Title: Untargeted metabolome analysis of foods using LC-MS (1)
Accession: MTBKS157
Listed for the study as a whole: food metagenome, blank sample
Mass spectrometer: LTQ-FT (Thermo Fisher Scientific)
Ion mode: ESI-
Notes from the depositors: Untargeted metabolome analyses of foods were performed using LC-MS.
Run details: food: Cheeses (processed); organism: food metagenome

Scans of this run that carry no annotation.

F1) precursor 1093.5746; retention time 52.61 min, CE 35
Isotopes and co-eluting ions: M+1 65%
high (> 50 %):
624.407 / 703.482 / 752.439
mid (15–50 %):
475.394 / 485.404 / 735.437 / 865.638 / 1075.559
low (≤ 15 %):
340.307 / 345.286 / 357.207 / 406.415 / 457.331 / 467.426 / 553.417 / 556.567 / 571.329 / 572.381 / 580.527 / 685.401 / 704.504 / 734.430 / 771.598 / 816.558 / 821.686 / 868.434 / 962.758 / 1076.517

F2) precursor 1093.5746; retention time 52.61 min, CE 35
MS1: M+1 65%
high (> 50 %):
624.455 / 703.454
mid (15–50 %):
475.378 / 485.391 / 625.491 / 704.490 / 735.508 / 752.507 / 753.485 / 865.586 / 1075.539 / 1076.528
low (≤ 15 %):
340.350 / 476.439 / 486.424 / 553.455 / 554.504 / 556.572 / 571.517 / 572.518 / 685.387 / 686.501 / 734.855 / 736.466 / 816.609 / 817.499 / 866.612 / 962.605

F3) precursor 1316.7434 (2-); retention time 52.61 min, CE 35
high (> 50 %):
1272.643 / 1294.650
low (≤ 15 %):
1029.679 / 1104.435 / 1150.893

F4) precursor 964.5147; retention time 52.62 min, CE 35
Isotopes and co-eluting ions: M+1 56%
high (> 50 %):
920.508

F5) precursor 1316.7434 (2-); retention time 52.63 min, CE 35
high (> 50 %):
1295.310
mid (15–50 %):
1273.409

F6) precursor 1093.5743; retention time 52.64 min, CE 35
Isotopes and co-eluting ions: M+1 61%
high (> 50 %):
703.481
mid (15–50 %):
475.422 / 485.410 / 624.484 / 625.539 / 704.526 / 735.358 / 736.509 / 752.476 / 753.462 / 865.639 / 866.617 / 1075.601 / 1076.634
low (≤ 15 %):
340.389 / 476.374 / 486.356 / 553.417 / 554.274 / 556.449 / 572.491 / 685.403 / 771.563 / 797.682 / 962.660 / 963.745 / 1033.620 / 1049.366

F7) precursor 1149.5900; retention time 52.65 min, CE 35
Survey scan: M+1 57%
high (> 50 %):
1126.761 / 1131.594
mid (15–50 %):
733.417 / 773.511 / 984.515 / 1104.651
low (≤ 15 %):
374.308 / 489.287 / 659.367 / 715.463 / 755.637 / 774.414 / 841.455 / 884.860 / 903.313 / 940.683 / 966.452 / 1087.607 / 1105.551 / 1127.621

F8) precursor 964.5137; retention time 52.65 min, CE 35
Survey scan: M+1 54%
high (> 50 %):
920.521

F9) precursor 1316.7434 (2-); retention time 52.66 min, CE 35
high (> 50 %):
1295.285
mid (15–50 %):
1273.384

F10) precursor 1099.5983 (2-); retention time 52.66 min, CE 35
high (> 50 %):
1079.635
mid (15–50 %):
1057.915
low (≤ 15 %):
1057.285

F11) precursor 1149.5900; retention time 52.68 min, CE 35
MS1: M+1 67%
high (> 50 %):
1104.926 / 1126.643 / 1127.310 / 1131.584
mid (15–50 %):
733.477 / 773.479 / 984.526
low (≤ 15 %):
344.276 / 374.324 / 489.419 / 715.498 / 774.430 / 902.577 / 940.667 / 1087.549 / 1105.831

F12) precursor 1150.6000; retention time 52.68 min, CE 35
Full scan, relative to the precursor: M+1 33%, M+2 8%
high (> 50 %):
1131.588 / 1132.561
mid (15–50 %):
733.435 / 773.501 / 774.451 / 984.468 / 985.495 / 1127.785
low (≤ 15 %):
344.118 / 374.181 / 375.375 / 489.304 / 659.296 / 715.521 / 716.357 / 734.518 / 755.619 / 775.425 / 804.479 / 902.616 / 903.512 / 904.471 / 940.578 / 941.595 / 1087.743 / 1088.825 / 1105.484 / 1106.166

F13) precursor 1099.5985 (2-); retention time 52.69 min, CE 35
high (> 50 %):
1079.593
mid (15–50 %):
1057.553
low (≤ 15 %):
1058.232

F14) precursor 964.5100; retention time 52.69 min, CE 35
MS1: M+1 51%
high (> 50 %):
920.487
low (≤ 15 %):
942.124

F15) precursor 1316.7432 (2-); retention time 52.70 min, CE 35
high (> 50 %):
1295.306
mid (15–50 %):
1273.386

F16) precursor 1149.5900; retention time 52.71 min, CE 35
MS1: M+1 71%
high (> 50 %):
1126.627 / 1127.304 / 1131.581
mid (15–50 %):
773.422 / 984.516 / 1104.853
low (≤ 15 %):
374.327 / 489.338 / 659.329 / 715.338 / 733.435 / 755.554 / 774.456 / 804.485 / 903.612 / 940.544 / 1087.666 / 1105.723 / 1130.972

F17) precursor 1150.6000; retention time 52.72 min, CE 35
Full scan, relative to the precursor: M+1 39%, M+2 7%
high (> 50 %):
1127.811 / 1131.538 / 1132.556
mid (15–50 %):
374.254 / 733.500 / 773.504 / 774.452 / 984.500 / 985.601 / 1105.821
low (≤ 15 %):
489.260 / 490.228 / 641.608 / 659.641 / 715.567 / 734.638 / 775.664 / 804.406 / 902.707 / 903.829 / 904.632 / 940.760 / 941.687 / 967.615 / 1087.560 / 1088.543 / 1106.881 / 1128.633

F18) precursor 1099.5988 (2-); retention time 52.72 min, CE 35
high (> 50 %):
1079.573
mid (15–50 %):
1057.559
low (≤ 15 %):
1058.272

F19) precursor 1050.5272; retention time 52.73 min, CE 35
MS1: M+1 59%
high (> 50 %):
1032.448
mid (15–50 %):
674.378 / 733.449 / 885.429
low (≤ 15 %):
374.256 / 489.337 / 521.270 / 656.415 / 675.365 / 715.426 / 768.488 / 804.502 / 841.416 / 988.613

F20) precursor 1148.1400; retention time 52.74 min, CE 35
high (> 50 %):
1125.742
mid (15–50 %):
1103.662
low (≤ 15 %):
1104.289

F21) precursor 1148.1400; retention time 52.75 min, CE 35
high (> 50 %):
1103.807 / 1125.766

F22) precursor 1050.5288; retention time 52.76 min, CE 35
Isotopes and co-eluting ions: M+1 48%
high (> 50 %):
1032.536
mid (15–50 %):
674.446 / 885.475
low (≤ 15 %):
374.324 / 489.392 / 521.280 / 656.516 / 675.522 / 715.582 / 733.544 / 841.425 / 988.571 / 1033.287

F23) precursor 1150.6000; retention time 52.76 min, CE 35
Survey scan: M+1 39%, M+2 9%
high (> 50 %):
1127.727 / 1131.566 / 1132.635
mid (15–50 %):
773.448 / 984.433 / 985.554 / 1105.810
low (≤ 15 %):
344.200 / 374.217 / 375.216 / 471.370 / 489.341 / 659.512 / 715.520 / 733.344 / 734.352 / 755.526 / 774.400 / 775.569 / 804.526 / 869.616 / 903.480 / 940.620 / 941.650 / 1087.697 / 1128.802

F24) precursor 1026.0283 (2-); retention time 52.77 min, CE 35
high (> 50 %):
986.195
mid (15–50 %):
1999.225
low (≤ 15 %):
987.169 / 1008.096

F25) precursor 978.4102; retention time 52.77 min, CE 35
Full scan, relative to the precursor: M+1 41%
high (> 50 %):
898.435 / 960.391
low (≤ 15 %):
733.466 / 804.534 / 880.423 / 942.407

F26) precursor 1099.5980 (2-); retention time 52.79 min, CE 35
high (> 50 %):
1077.759
mid (15–50 %):
1055.835

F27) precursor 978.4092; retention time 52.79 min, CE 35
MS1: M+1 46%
high (> 50 %):
898.446 / 960.364
low (≤ 15 %):
804.458 / 880.477 / 942.411

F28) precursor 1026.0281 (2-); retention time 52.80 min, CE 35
high (> 50 %):
986.223
low (≤ 15 %):
974.126 / 1008.262

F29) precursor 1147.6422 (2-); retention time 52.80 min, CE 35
high (> 50 %):
1125.879
mid (15–50 %):
1103.602 / 1104.265 / 1978.278 / 1979.273

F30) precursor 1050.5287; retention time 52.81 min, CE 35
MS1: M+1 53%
high (> 50 %):
1032.521
low (≤ 15 %):
374.264 / 489.333 / 521.262 / 636.359 / 656.385 / 674.404 / 675.540 / 733.473 / 841.596 / 880.555 / 885.440 / 988.629

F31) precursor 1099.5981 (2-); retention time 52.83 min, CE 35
high (> 50 %):
1077.727
mid (15–50 %):
1055.820

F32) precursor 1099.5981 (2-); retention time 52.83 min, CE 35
high (> 50 %):
1077.544
mid (15–50 %):
1055.600

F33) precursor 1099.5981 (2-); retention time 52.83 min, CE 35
high (> 50 %):
1077.870
mid (15–50 %):
1055.893
low (≤ 15 %):
1056.707

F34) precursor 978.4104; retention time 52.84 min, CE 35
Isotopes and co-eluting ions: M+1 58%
high (> 50 %):
898.490 / 960.420
low (≤ 15 %):
733.540 / 804.446 / 874.377 / 880.476 / 942.397

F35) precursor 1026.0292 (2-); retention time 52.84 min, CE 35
high (> 50 %):
986.180
low (≤ 15 %):
974.310 / 1008.137

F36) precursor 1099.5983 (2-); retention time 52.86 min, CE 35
high (> 50 %):
1077.745
mid (15–50 %):
1055.843

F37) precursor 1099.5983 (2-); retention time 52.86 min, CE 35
high (> 50 %):
1077.561
mid (15–50 %):
1055.594

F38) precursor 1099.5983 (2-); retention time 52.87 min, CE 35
high (> 50 %):
1077.931
mid (15–50 %):
1055.951
low (≤ 15 %):
1056.721

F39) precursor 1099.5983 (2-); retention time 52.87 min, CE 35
high (> 50 %):
1078.416
mid (15–50 %):
1056.359
low (≤ 15 %):
1077.761

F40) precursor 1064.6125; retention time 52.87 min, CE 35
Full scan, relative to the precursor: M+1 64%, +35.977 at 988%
high (> 50 %):
1034.627
low (≤ 15 %):
436.427 / 662.539 / 711.541 / 741.558 / 830.611 / 1046.605

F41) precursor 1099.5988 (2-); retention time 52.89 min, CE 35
high (> 50 %):
1077.565
mid (15–50 %):
1055.598

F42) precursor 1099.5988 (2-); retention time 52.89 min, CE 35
high (> 50 %):
1055.991 / 1077.537 / 1078.144

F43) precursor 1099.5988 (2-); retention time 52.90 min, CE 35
high (> 50 %):
1078.335
mid (15–50 %):
1056.374

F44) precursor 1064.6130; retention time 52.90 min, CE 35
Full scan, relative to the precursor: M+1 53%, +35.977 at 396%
high (> 50 %):
1034.600
low (≤ 15 %):
436.432 / 662.542 / 711.431 / 741.547 / 830.516 / 842.489 / 1046.556

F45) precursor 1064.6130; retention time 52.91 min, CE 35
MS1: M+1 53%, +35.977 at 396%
high (> 50 %):
1034.691 / 1035.637
low (≤ 15 %):
436.423 / 662.549 / 663.566 / 711.500 / 712.608 / 741.494 / 742.473 / 830.541 / 831.609 / 842.510 / 1046.603 / 1047.610

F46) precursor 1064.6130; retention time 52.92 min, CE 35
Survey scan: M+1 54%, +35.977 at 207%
high (> 50 %):
1034.637
low (≤ 15 %):
436.422 / 662.592 / 711.540 / 741.542 / 830.597 / 1046.540

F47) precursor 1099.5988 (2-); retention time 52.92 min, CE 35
high (> 50 %):
1078.307
mid (15–50 %):
1056.352

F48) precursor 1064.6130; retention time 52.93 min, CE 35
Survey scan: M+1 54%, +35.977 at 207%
high (> 50 %):
1034.666 / 1035.645
mid (15–50 %):
741.504
low (≤ 15 %):
436.371 / 662.580 / 663.566 / 711.475 / 712.564 / 742.511 / 830.474 / 831.574 / 842.526 / 1046.589 / 1047.701

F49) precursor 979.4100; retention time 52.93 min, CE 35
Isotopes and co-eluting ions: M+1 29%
high (> 50 %):
898.430 / 960.336
mid (15–50 %):
899.491 / 961.363
low (≤ 15 %):
733.475 / 804.504 / 880.485 / 916.447 / 942.437

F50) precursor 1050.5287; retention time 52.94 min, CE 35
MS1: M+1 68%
high (> 50 %):
1032.552 / 1033.524
mid (15–50 %):
521.305 / 636.393 / 656.475
low (≤ 15 %):
374.245 / 522.388 / 618.371 / 637.411 / 657.523 / 674.377 / 675.404 / 733.394 / 841.531 / 842.619 / 880.461 / 881.579 / 885.424 / 886.433 / 988.528 / 989.694

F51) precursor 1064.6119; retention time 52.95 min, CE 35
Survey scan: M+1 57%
high (> 50 %):
1034.629 / 1035.711
mid (15–50 %):
741.469
low (≤ 15 %):
436.362 / 662.520 / 663.557 / 711.448 / 712.557 / 742.565 / 830.532 / 831.599 / 842.504 / 1046.599 / 1047.612
